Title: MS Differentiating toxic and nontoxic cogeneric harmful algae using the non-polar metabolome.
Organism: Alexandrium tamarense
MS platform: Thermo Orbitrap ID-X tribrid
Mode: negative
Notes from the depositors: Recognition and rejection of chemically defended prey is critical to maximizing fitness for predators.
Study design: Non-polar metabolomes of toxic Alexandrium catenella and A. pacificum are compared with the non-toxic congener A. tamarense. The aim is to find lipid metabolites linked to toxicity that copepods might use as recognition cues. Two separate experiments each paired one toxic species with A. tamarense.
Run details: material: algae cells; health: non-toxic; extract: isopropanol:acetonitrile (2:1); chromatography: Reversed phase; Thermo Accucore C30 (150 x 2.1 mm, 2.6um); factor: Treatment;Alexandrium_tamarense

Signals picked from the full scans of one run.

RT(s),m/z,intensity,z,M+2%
264,553.494,1.1e6,1,-
265,702.492,5.4e6,1,9
265,651.464,3.9e6,1,10
265,650.468,1.0e6,-,-
266,634.505,1.0e8,1,10
266,588.499,1.0e7,1,7
266,748.482,4.9e6,1,11
266,660.501,7.2e5,1,12
266,1224.013,1.3e6,1,37
266,1286.032,7.0e5,-,-
267,985.519,1.7e6,1,17
267,847.558,7.4e6,1,14
269,873.459,5.3e6,1,13
269,747.518,2.7e6,1,11
269,841.522,1.0e6,1,17
269,1548.076,9.1e5,1,52
269,1363.042,8.7e6,1,40
269,798.537,8.7e5,1,13
270,773.534,6.4e7,1,12
270,624.476,2.7e7,1,32
271,651.495,3.2e6,1,9
271,873.574,7.3e5,1,22
271,739.516,2.2e6,1,11
271,158.975,1.6e6,-,-
271,647.444,9.4e5,1,37
272,702.492,2.2e6,1,12
273,872.626,1.4e7,1,18
273,657.473,2.4e6,1,10
273,747.527,1.7e6,1,11
273,875.553,8.2e5,1,14
274,701.480,5.0e6,1,11
274,772.594,4.6e6,1,11
274,1099.273,1.4e6,1,76
274,700.484,1.2e6,-,-
274,675.465,7.2e5,1,12
276,841.530,1.2e6,1,14
276,773.542,2.1e7,1,11
276,622.505,1.9e6,1,8
276,763.514,9.9e5,1,27
277,1110.645,6.2e6,1,26
279,824.553,8.5e5,1,15
282,1052.639,7.2e6,1,26
283,648.521,9.2e7,1,10
283,602.515,8.4e6,1,8
283,1252.045,3.6e6,1,36
283,638.492,9.4e6,1,32
283,762.498,8.4e6,1,11
283,716.508,4.8e6,1,10
283,665.511,2.2e6,1,9
283,951.513,9.3e5,1,14
283,674.517,7.1e5,1,26
284,601.449,1.9e6,1,7
285,761.534,1.4e6,1,11
285,1008.613,1.2e6,1,23
287,611.446,1.3e6,1,7
287,497.470,3.0e7,1,5
287,949.939,5.6e6,1,20
287,487.441,1.1e6,1,33
288,799.558,4.0e6,1,13
288,787.549,9.1e6,1,12
288,677.480,1.7e6,1,9
288,753.512,1.0e6,1,-
288,917.544,7.4e5,1,21
289,830.592,8.1e5,1,13
289,636.521,7.9e5,1,8
290,523.485,3.5e6,1,6
291,791.652,8.0e5,1,13
296,158.975,4.3e6,1,3
297,624.520,1.9e6,1,8
297,810.276,8.3e5,1,8
297,776.545,2.7e6,1,10
297,614.492,1.0e6,1,30
298,653.480,1.8e6,1,7
299,802.560,2.3e7,1,12
299,870.548,1.3e6,1,13
300,523.486,9.7e5,1,8
300,787.550,1.5e6,1,11
305,703.496,7.9e5,1,10
307,649.454,1.8e6,1,11
307,703.599,1.0e6,1,10
307,1173.292,7.7e5,1,79
311,1012.710,2.2e6,1,23
312,1227.670,7.6e5,1,28
314,717.579,1.4e7,1,11
314,584.525,1.5e6,1,6
314,581.526,7.5e6,1,7
314,679.496,4.2e6,1,8
314,678.500,1.0e6,-,-
315,950.673,8.9e6,1,19
315,775.550,1.2e6,1,14
315,1066.655,9.8e5,1,32
316,1544.022,1.1e6,1,68
317,1862.060,1.4e7,1,-
318,1067.507,3.7e6,1,31
318,1021.517,3.2e6,1,23
318,943.502,1.7e6,1,41
319,953.528,1.9e8,1,37
319,790.561,9.6e5,1,15
320,1725.109,1.6e6,1,89
321,816.576,1.5e7,1,12
323,1878.055,2.9e6,1,-
323,608.526,2.6e6,1,8
323,1594.037,1.8e6,1,83
324,729.512,2.0e6,1,14
324,983.539,3.8e6,1,26
324,1610.032,2.7e6,1,77
324,968.540,1.2e6,-,-
324,799.483,7.6e5,1,12
325,969.523,1.0e8,1,29
325,1037.512,2.0e6,1,25
325,959.496,1.5e6,1,38
325,1894.049,5.6e6,1,-
325,1083.502,1.2e6,1,29
327,801.574,3.1e6,1,12
328,1291.884,3.1e6,1,48
328,913.534,1.3e6,1,16
329,967.545,6.6e6,1,-
329,158.975,1.6e6,-,-
329,717.615,1.5e6,1,12
330,951.514,3.6e6,1,10
330,755.528,8.4e5,1,13
334,816.576,1.8e6,1,13
335,731.594,9.4e5,1,11
335,969.550,8.3e5,1,12
335,697.468,7.4e5,1,8
336,629.480,2.4e6,1,6
336,953.529,1.7e6,1,21
336,691.500,7.2e5,1,9
336,1018.513,1.2e6,1,22
338,1020.676,1.3e6,1,-
339,952.688,3.7e7,1,22
339,1860.379,7.3e5,1,102
341,525.501,7.5e6,1,6
341,655.496,6.9e5,1,7
342,593.487,7.1e5,1,-
343,551.517,1.3e6,1,6
343,777.600,7.9e5,1,-
344,158.975,9.5e5,-,-
345,893.508,3.1e6,1,21
345,1832.050,8.1e5,1,-
345,1097.518,5.0e6,1,36
345,973.512,1.3e6,1,34
346,983.538,1.7e8,1,35
346,1922.081,1.1e7,1,-
349,1051.527,5.5e6,1,23
350,610.541,7.3e6,1,9
350,724.519,1.9e6,1,9
350,804.576,9.9e5,-,-
350,678.529,1.0e6,1,11
354,1018.530,1.1e7,1,17
354,681.512,1.2e6,1,8
354,158.975,4.7e6,1,3
354,838.307,1.7e6,1,9
357,1346.750,1.0e6,1,31
358,909.503,6.1e6,1,19
358,997.555,2.9e6,1,23
363,995.576,4.5e6,1,23
363,1063.563,7.5e5,1,28
365,1147.713,8.0e5,1,25
368,602.528,2.6e6,1,32
368,612.557,4.7e7,1,8
368,680.544,1.1e7,1,8
368,1180.117,1.2e6,1,34
368,629.547,8.6e5,1,8
369,726.535,9.8e6,1,11
370,1579.131,2.9e6,1,70
370,1079.559,5.6e6,1,26
370,609.557,2.3e6,-,-
370,995.577,1.7e6,1,20
370,1018.512,8.7e5,1,-
370,818.592,7.3e5,1,14
371,1978.143,8.2e6,1,-
371,1126.552,3.4e6,-,-
371,1001.543,6.9e5,1,52
372,1011.570,1.4e8,1,33
372,610.561,1.1e6,1,-
372,1396.766,8.3e5,1,46
374,1125.549,3.8e6,-,-
374,1127.554,1.5e6,1,21
375,881.508,2.3e6,1,16
377,928.689,1.8e6,1,21
379,1929.982,3.4e6,1,-
379,992.487,1.2e6,1,14
379,987.490,6.9e7,1,49
379,1003.484,6.2e6,1,35
380,1101.468,3.3e6,1,47
380,977.463,8.0e5,-,-
381,1055.478,4.3e6,1,37
383,1147.747,1.5e6,1,29
383,1957.067,7.0e5,1,38
384,1031.439,1.2e6,1,104
385,1079.559,4.1e6,1,27
385,1125.549,2.9e6,1,38
385,1014.572,4.6e6,-,-
385,1978.144,2.9e6,1,-
385,1001.543,9.4e5,1,48
386,1073.698,1.6e6,1,19
387,1011.570,6.7e7,1,31
387,1015.575,1.9e6,1,-
387,725.499,1.1e6,1,9
387,1407.879,1.2e6,1,38
387,1307.847,9.2e5,1,29
388,1075.713,2.2e6,1,23
388,656.515,1.0e6,-,-
389,657.512,3.9e6,1,8
389,1047.715,2.0e6,1,22
389,927.469,1.5e6,1,33
389,1455.913,1.0e6,1,52
390,876.626,4.1e6,1,18
390,553.531,1.0e7,1,6
390,683.527,2.8e6,1,9
390,875.677,8.5e5,1,21
391,579.547,2.2e6,1,6
392,1016.741,5.3e6,1,21
392,917.631,1.0e6,1,28
394,1336.765,8.3e5,1,29
394,1097.731,8.8e6,1,27
394,1017.501,2.0e6,1,37
397,1123.747,1.3e6,1,-
397,997.699,1.2e6,1,22
397,955.581,9.5e5,1,21
397,1071.715,9.1e5,1,-
397,158.975,2.5e6,-,-
397,866.339,1.6e6,1,-
398,1011.571,2.1e6,1,20
398,1175.745,9.7e5,1,24
398,1053.619,8.4e5,1,27
398,1350.782,6.7e6,1,27
398,897.539,1.4e6,1,19
398,1372.763,1.0e6,1,30
398,1149.762,9.8e5,1,44
398,674.886,8.2e5,2,-
399,1011.608,1.6e6,1,22
399,1125.762,1.5e6,1,32
399,1073.731,9.3e5,1,-
400,1256.809,8.8e5,1,35
400,1075.713,7.9e7,1,23
401,1143.701,1.3e6,1,27
401,1078.710,7.4e5,1,19
401,1101.729,1.4e6,1,26
404,956.719,6.4e7,1,22
404,637.589,4.9e6,1,7
404,1270.824,2.1e6,1,29
404,1868.444,1.9e6,1,74
404,1024.708,1.5e6,1,21
405,1099.746,1.0e6,1,28
406,1075.746,6.4e6,1,26
406,901.549,1.5e6,1,16
409,1193.750,1.1e6,1,37
410,1125.761,4.3e7,1,30
410,1025.730,8.0e6,1,25
410,1151.778,2.0e6,1,31
410,1011.571,6.9e5,1,-
411,685.543,3.1e6,1,10
411,581.562,2.9e6,1,7
411,1045.532,2.5e6,1,39
411,684.547,9.0e5,-,-
412,1051.746,2.9e6,1,21
412,1103.745,2.3e6,1,24
412,1177.794,1.3e6,1,37
412,1335.879,8.2e5,1,30
413,1003.713,9.0e5,1,22
415,1077.762,1.5e6,1,28
416,853.693,9.2e5,1,16
416,158.975,1.5e6,-,-
416,894.370,1.5e6,1,10
417,1236.873,1.4e6,1,28
417,1011.571,1.1e6,1,18
418,884.720,8.2e5,1,18
421,1066.807,3.8e6,1,25
421,1537.901,1.3e6,1,43
422,1053.762,6.3e6,1,25
423,1079.777,5.0e6,1,26
423,654.604,1.4e6,1,10
424,1205.825,5.1e6,1,35
425,1080.822,3.0e6,1,26
427,1034.789,7.3e5,1,26
427,713.574,1.5e6,1,10
430,1094.838,1.6e6,1,29
433,922.402,8.7e5,1,14
434,1465.900,2.1e6,1,44
437,1624.151,7.5e5,1,66
447,1547.998,5.6e6,1,51
449,1385.943,1.1e7,1,39
462,1695.040,8.6e5,1,72
533,248.961,8.8e5,1,-
704,860.848,9.4e5,1,5
705,588.897,1.6e6,1,4
705,520.911,1.6e6,1,-
705,452.923,1.5e6,1,3
705,656.885,1.4e6,-,-
705,724.872,1.4e6,1,7
705,384.935,1.2e6,1,-
705,792.860,1.2e6,1,6
706,316.948,1.0e6,1,-
706,248.961,1.0e6,1,-
711,158.975,7.9e5,1,3
